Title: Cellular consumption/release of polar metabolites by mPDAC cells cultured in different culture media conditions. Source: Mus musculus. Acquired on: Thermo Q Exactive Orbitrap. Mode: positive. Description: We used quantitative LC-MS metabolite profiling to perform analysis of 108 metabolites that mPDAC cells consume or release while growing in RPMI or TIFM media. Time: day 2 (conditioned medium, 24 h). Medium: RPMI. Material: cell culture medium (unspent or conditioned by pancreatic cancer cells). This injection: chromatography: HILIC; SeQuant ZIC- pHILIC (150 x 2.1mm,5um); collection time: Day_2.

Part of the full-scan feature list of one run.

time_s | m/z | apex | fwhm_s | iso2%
322 | 166.116 | 1.0e5 | 19 | -
322 | 284.332 | 5.3e4 | 16 | -
323 | 118.065 | 2.8e5 | 18 | -
323 | 131.091 | 2.6e5 | 16 | -
323 | 166.056 | 1.3e5 | 7 | -
323 | 316.119 | 1.1e5 | 19 | -
323 | 348.159 | 9.2e4 | 14 | -
323 | 210.088 | 9.1e4 | 18 | -
323 | 253.196 | 8.3e4 | 17 | -
323 | 159.475 | 6.9e4 | 36 | -
323 | 264.160 | 6.6e4 | 56 | -
323 | 213.094 | 6.4e4 | 23 | -
323 | 130.062 | 5.9e4 | 44 | -
323 | 256.176 | 5.4e4 | 23 | -
323 | 221.041 | 4.7e4 | 29 | -
324 | 198.088 | 4.1e5 | 16 | -
324 | 166.069 | 1.9e5 | 12 | -
324 | 166.065 | 1.9e5 | 8 | -
324 | 247.092 | 1.6e5 | 14 | -
324 | 158.118 | 1.5e5 | 18 | -
324 | 159.533 | 1.4e5 | 30 | -
324 | 392.288 | 1.2e5 | 14 | -
324 | 77.039 | 1.0e5 | 7 | -
324 | 120.076 | 9.4e4 | 12 | -
324 | 341.048 | 9.2e4 | 8 | -
324 | 209.154 | 9.1e4 | 38 | -
324 | 523.461 | 8.1e4 | 28 | -
324 | 865.316 | 7.8e4 | 13 | -
324 | 405.201 | 6.8e4 | 40 | -
324 | 283.166 | 6.3e4 | 34 | -
324 | 294.207 | 5.9e4 | 36 | -
324 | 614.483 | 5.8e4 | 8 | -
324 | 800.710 | 4.9e4 | 10 | -
324 | 136.105 | 4.8e4 | 38 | -
324 | 158.611 | 4.7e4 | 17 | -
324 | 144.102 | 4.5e4 | 11 | -
324 | 107.608 | 4.4e4 | 31 | -
324 | 97.534 | 4.3e4 | 30 | -
326 | 298.115 | 1.8e5 | 14 | -
326 | 503.422 | 1.5e5 | 18 | -
326 | 662.511 | 9.5e4 | 17 | -
326 | 315.159 | 9.1e4 | 16 | -
326 | 216.144 | 8.3e4 | 17 | -
326 | 159.593 | 7.9e4 | 28 | -
326 | 163.076 | 6.3e4 | 16 | -
326 | 191.165 | 5.7e4 | 8 | -
326 | 232.118 | 5.6e4 | 24 | -
326 | 102.092 | 5.4e4 | 12 | -
326 | 144.157 | 5.0e4 | 31 | -
326 | 437.017 | 4.9e4 | 16 | -
326 | 152.945 | 4.8e4 | 12 | -
326 | 155.082 | 4.8e4 | 22 | -
326 | 312.401 | 4.7e4 | 16 | -
326 | 278.249 | 4.5e4 | 6 | -
326 | 161.108 | 4.4e4 | 13 | -
326 | 162.562 | 4.4e4 | 42 | -
327 | 404.219 | 5.1e5 | 16 | -
327 | 167.084 | 4.1e5 | 16 | -
327 | 131.050 | 4.0e5 | 16 | -
327 | 149.060 | 3.7e5 | 17 | -
327 | 377.175 | 2.0e5 | 8 | -
327 | 137.083 | 1.7e5 | 16 | -
327 | 174.113 | 1.4e5 | 19 | -
327 | 135.076 | 1.1e5 | 16 | -
327 | 159.591 | 9.3e4 | 19 | -
327 | 586.854 | 6.2e4 | 16 | -
327 | 149.337 | 5.6e4 | 37 | -
327 | 411.562 | 5.6e4 | 28 | -
327 | 188.445 | 5.5e4 | 25 | -
327 | 238.156 | 5.4e4 | 52 | -
327 | 197.556 | 5.4e4 | 41 | -
327 | 122.097 | 5.1e4 | 16 | -
327 | 133.073 | 5.1e4 | 34 | -
327 | 225.173 | 4.6e4 | 13 | -
327 | 83.062 | 4.4e4 | 18 | -
327 | 119.329 | 4.4e4 | 31 | -
328 | 190.087 | 4.7e5 | 16 | -
328 | 103.054 | 2.2e5 | 18 | -
328 | 144.081 | 2.1e5 | 17 | -
328 | 336.327 | 1.5e5 | 122 | -
328 | 244.064 | 1.5e5 | 17 | -
328 | 159.530 | 1.5e5 | 5 | -
328 | 91.054 | 1.2e5 | 17 | -
328 | 115.123 | 1.2e5 | 55 | -
328 | 259.191 | 1.1e5 | 32 | -
328 | 214.100 | 1.0e5 | 11 | -
328 | 180.102 | 9.2e4 | 25 | -
328 | 192.272 | 5.5e4 | 25 | -
328 | 104.427 | 4.7e4 | 28 | -
329 | 128.108 | 5.0e5 | 16 | -
329 | 166.067 | 2.7e5 | 6 | -
329 | 277.167 | 1.8e5 | 17 | -
329 | 166.104 | 1.6e5 | 8 | -
329 | 250.043 | 1.2e5 | 17 | -
329 | 638.141 | 1.1e5 | 30 | -
329 | 172.076 | 8.6e4 | 13 | -
329 | 107.049 | 7.4e4 | 17 | -
329 | 79.054 | 7.0e4 | 11 | -
329 | 753.782 | 6.9e4 | 29 | -
329 | 158.097 | 6.9e4 | 47 | -
